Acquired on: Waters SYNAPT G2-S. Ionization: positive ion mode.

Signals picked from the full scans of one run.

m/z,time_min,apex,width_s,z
981.240,0.14,9.2e2,4,-
1057.246,0.19,8.7e2,11,-
980.230,0.33,1.6e3,10,-
982.230,0.34,1.3e3,10,-
874.226,0.37,9.0e2,27,-
833.212,0.42,9.5e2,4,-
1054.245,0.43,1.3e3,8,-
1023.252,0.43,9.2e2,7,-
983.231,0.43,9.5e2,6,-
981.232,0.50,1.3e3,15,1
1129.258,0.51,8.6e2,15,-
237.051,0.52,1.1e3,18,-
1056.245,0.54,1.2e3,12,-
1055.254,0.54,1.0e3,2,-
908.216,0.59,1.6e3,20,-
133.029,0.60,8.4e2,2,-
1097.268,0.63,8.4e2,3,-
909.215,0.64,9.5e2,10,-
103.020,0.65,1.0e3,10,-
1128.266,0.66,8.5e2,3,-
761.183,0.67,1.1e3,14,-
1021.255,0.67,9.7e2,24,-
982.230,0.67,1.3e3,17,-
1056.246,0.67,1.2e3,12,-
237.053,0.67,1.0e3,7,-
835.197,0.68,8.9e2,9,-
115.019,0.70,1.1e3,19,-
612.159,0.75,1.0e3,8,-
1054.251,0.77,1.1e3,9,-
334.326,0.77,8.9e2,16,-
1055.259,0.81,9.4e2,2,-
760.190,0.84,1.7e3,3,-
908.206,0.85,9.6e2,1,-
981.233,0.89,1.4e3,16,-
1055.246,0.89,1.1e3,11,1
909.214,0.97,1.0e3,9,-
835.201,1.00,1.1e3,20,-
948.242,1.04,1.2e3,12,-
873.225,1.04,1.1e3,19,-
909.218,1.05,1.1e3,3,1
983.230,1.06,1.0e3,17,-
334.326,1.06,9.5e2,8,-
1021.245,1.06,8.4e2,3,-
980.235,1.12,1.3e3,2,-
873.232,1.12,9.6e2,2,-
1130.261,1.12,9.1e2,15,-
908.216,1.12,1.6e3,22,-
907.224,1.13,1.3e3,1,-
980.231,1.18,1.6e3,59,-
337.085,1.18,1.0e3,4,-
1054.253,1.22,1.1e3,3,-
761.186,1.23,1.2e3,24,-
612.156,1.28,1.4e3,20,-
949.239,1.28,1.0e3,4,-
1130.261,1.28,1.0e3,18,-
983.226,1.29,8.6e2,2,-
1097.271,1.29,8.6e2,12,-
834.210,1.29,1.1e3,2,-
237.051,1.29,1.1e3,6,-
1128.260,1.31,8.6e2,10,-
873.228,1.35,9.1e2,4,-
874.233,1.35,8.6e2,3,-
1056.251,1.35,9.1e2,5,-
834.209,1.48,8.7e2,7,-
980.231,1.48,1.6e3,40,-
1056.246,1.48,1.3e3,20,1
337.083,1.50,9.0e2,2,-
141.034,1.50,1.4e3,5,-
1054.246,1.52,1.2e3,42,-
907.222,1.53,1.3e3,2,-
948.239,1.53,1.0e3,10,-
982.230,1.53,1.5e3,16,-
1055.257,1.68,9.1e2,3,-
1022.254,1.68,8.6e2,8,-
346.168,1.68,9.9e2,11,-
1057.246,1.69,8.8e2,8,-
161.041,1.71,1.1e3,13,-
1129.263,1.71,8.5e2,35,1
230.099,1.72,9.4e2,14,-
687.170,1.75,1.1e3,31,1
834.203,1.75,1.8e3,11,-
93.000,1.76,1.2e3,11,-
1054.247,1.81,1.3e3,19,-
981.231,1.87,1.7e3,31,1
906.217,1.87,1.8e3,14,1
1055.248,1.87,1.3e3,13,1
553.345,1.91,4.4e3,5,1
801.515,1.91,1.6e3,5,-
515.391,1.93,5.8e4,4,1
663.423,1.93,1.2e4,4,1
532.416,1.93,9.3e3,4,1
531.384,1.93,5.0e3,6,1
329.203,1.93,4.4e3,5,1
721.472,1.93,4.3e3,4,1
537.372,1.93,2.7e3,7,1
680.448,1.93,2.6e3,4,-
573.441,1.93,1.9e3,5,1
738.487,1.93,1.2e3,4,-
616.469,1.93,1.1e3,5,1
546.429,1.93,9.7e2,4,-
